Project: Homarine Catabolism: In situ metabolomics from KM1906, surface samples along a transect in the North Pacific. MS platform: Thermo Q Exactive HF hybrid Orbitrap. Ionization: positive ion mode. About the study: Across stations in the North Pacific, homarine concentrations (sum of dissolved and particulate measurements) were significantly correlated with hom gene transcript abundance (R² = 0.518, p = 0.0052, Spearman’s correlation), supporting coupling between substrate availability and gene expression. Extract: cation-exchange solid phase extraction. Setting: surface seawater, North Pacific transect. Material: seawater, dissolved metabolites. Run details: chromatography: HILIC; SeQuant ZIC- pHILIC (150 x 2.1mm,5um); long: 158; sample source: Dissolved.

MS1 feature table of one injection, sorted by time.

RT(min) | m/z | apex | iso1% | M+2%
16.80 | 191.164 | 3.2e4 | - | -
16.80 | 108.081 | 1.7e4 | - | -
16.80 | 314.147 | 1.5e4 | - | -
16.82 | 124.041 | 2.9e4 | - | -
16.83 | 99.075 | 1.7e4 | - | -
16.83 | 115.076 | 1.6e4 | - | -
16.85 | 304.937 | 1.8e4 | - | -
16.85 | 189.114 | 1.7e4 | - | -
16.88 | 124.041 | 2.2e4 | - | -
16.93 | 77.039 | 4.4e4 | - | -
16.93 | 151.097 | 1.8e4 | - | -
16.93 | 112.095 | 1.6e4 | - | -
16.94 | 399.891 | 5.4e4 | - | -
16.94 | 344.893 | 2.6e4 | - | -
16.94 | 164.107 | 1.5e4 | - | -
16.96 | 166.065 | 2.6e4 | - | -
16.96 | 129.957 | 2.2e4 | - | -
16.97 | 124.042 | 2.6e4 | - | -
16.97 | 185.117 | 1.6e4 | - | -
16.99 | 164.930 | 5.4e4 | - | -
16.99 | 278.995 | 1.8e4 | - | -
17.00 | 93.070 | 1.6e4 | - | -
17.00 | 119.063 | 1.5e4 | - | -
17.02 | 242.908 | 2.2e4 | - | -
17.02 | 230.916 | 1.5e4 | - | -
17.05 | 141.051 | 4.9e4 | - | -
17.05 | 75.094 | 1.5e4 | - | -
17.05 | 128.082 | 1.5e4 | - | -
17.07 | 216.160 | 1.6e4 | - | -
17.07 | 140.126 | 1.6e4 | - | -
17.08 | 198.149 | 1.9e4 | - | -
17.08 | 139.112 | 1.7e4 | - | -
17.10 | 125.082 | 1.5e4 | - | -
17.11 | 416.374 | 1.7e4 | - | -
17.11 | 228.105 | 1.5e4 | - | -
17.13 | 124.041 | 2.9e4 | - | -
17.13 | 220.973 | 2.2e4 | - | -
17.13 | 435.951 | 1.5e4 | - | -
17.14 | 264.937 | 1.9e4 | - | -
17.14 | 170.154 | 1.6e4 | - | -
17.14 | 274.937 | 1.6e4 | - | -
17.16 | 165.068 | 1.8e4 | - | -
17.16 | 71.050 | 1.5e4 | - | -
17.17 | 242.955 | 5.6e4 | - | -
17.17 | 186.944 | 5.1e4 | - | -
17.17 | 78.956 | 3.8e4 | - | -
17.17 | 77.039 | 3.7e4 | - | -
17.21 | 141.051 | 6.3e4 | 18 | -
17.21 | 418.895 | 2.2e4 | - | -
17.21 | 110.061 | 1.5e4 | - | -
17.21 | 411.057 | 1.5e4 | - | -
17.22 | 100.025 | 1.6e4 | - | -
17.22 | 188.128 | 1.5e4 | - | -
17.22 | 202.144 | 1.5e4 | - | -
17.24 | 240.919 | 3.9e4 | - | -
17.25 | 127.076 | 1.8e4 | - | -
17.25 | 340.882 | 1.5e4 | - | -
17.27 | 77.039 | 3.2e4 | - | -
17.27 | 178.123 | 1.5e4 | - | -
17.28 | 84.058 | 1.5e4 | - | -
17.30 | 279.903 | 1.9e4 | - | -
17.32 | 142.948 | 6.7e4 | - | -
17.32 | 183.102 | 1.6e4 | - | -
17.32 | 185.154 | 1.6e4 | - | -
17.33 | 120.973 | 5.0e4 | - | -
17.33 | 404.859 | 2.0e4 | - | -
17.36 | 338.870 | 2.2e4 | - | -
17.38 | 203.956 | 7.7e4 | - | -
17.38 | 186.953 | 2.3e4 | - | -
17.38 | 202.934 | 2.0e4 | - | -
17.38 | 274.894 | 2.0e4 | - | -
17.38 | 294.973 | 1.7e4 | - | -
17.38 | 171.960 | 1.5e4 | - | -
17.39 | 218.937 | 6.9e4 | - | -
17.39 | 370.983 | 2.1e4 | - | -
17.39 | 186.912 | 1.8e4 | - | -
17.39 | 214.984 | 1.8e4 | - | -
17.39 | 128.144 | 1.6e4 | - | -
17.41 | 86.097 | 1.8e4 | - | -
17.42 | 250.051 | 2.9e4 | - | -
17.42 | 506.853 | 1.8e4 | - | -
17.44 | 277.098 | 2.0e4 | - | -
17.44 | 438.843 | 1.6e4 | - | -
17.46 | 94.066 | 5.2e4 | - | -
17.46 | 297.961 | 2.1e4 | - | -
17.47 | 206.140 | 1.7e4 | - | -
17.50 | 452.882 | 4.8e4 | - | -
17.50 | 334.090 | 2.0e4 | - | -
17.52 | 124.041 | 3.1e4 | - | -
17.52 | 351.938 | 2.7e4 | - | -
17.52 | 73.077 | 1.8e4 | - | -
17.52 | 230.917 | 1.7e4 | - | -
17.52 | 189.114 | 1.7e4 | - | -
17.52 | 381.881 | 1.6e4 | - | -
17.52 | 252.046 | 1.6e4 | - | -
17.52 | 140.107 | 1.6e4 | - | -
17.53 | 299.943 | 1.6e4 | - | -
17.53 | 207.018 | 1.6e4 | - | -
17.53 | 221.017 | 1.5e4 | - | -
17.55 | 141.051 | 5.9e4 | - | -
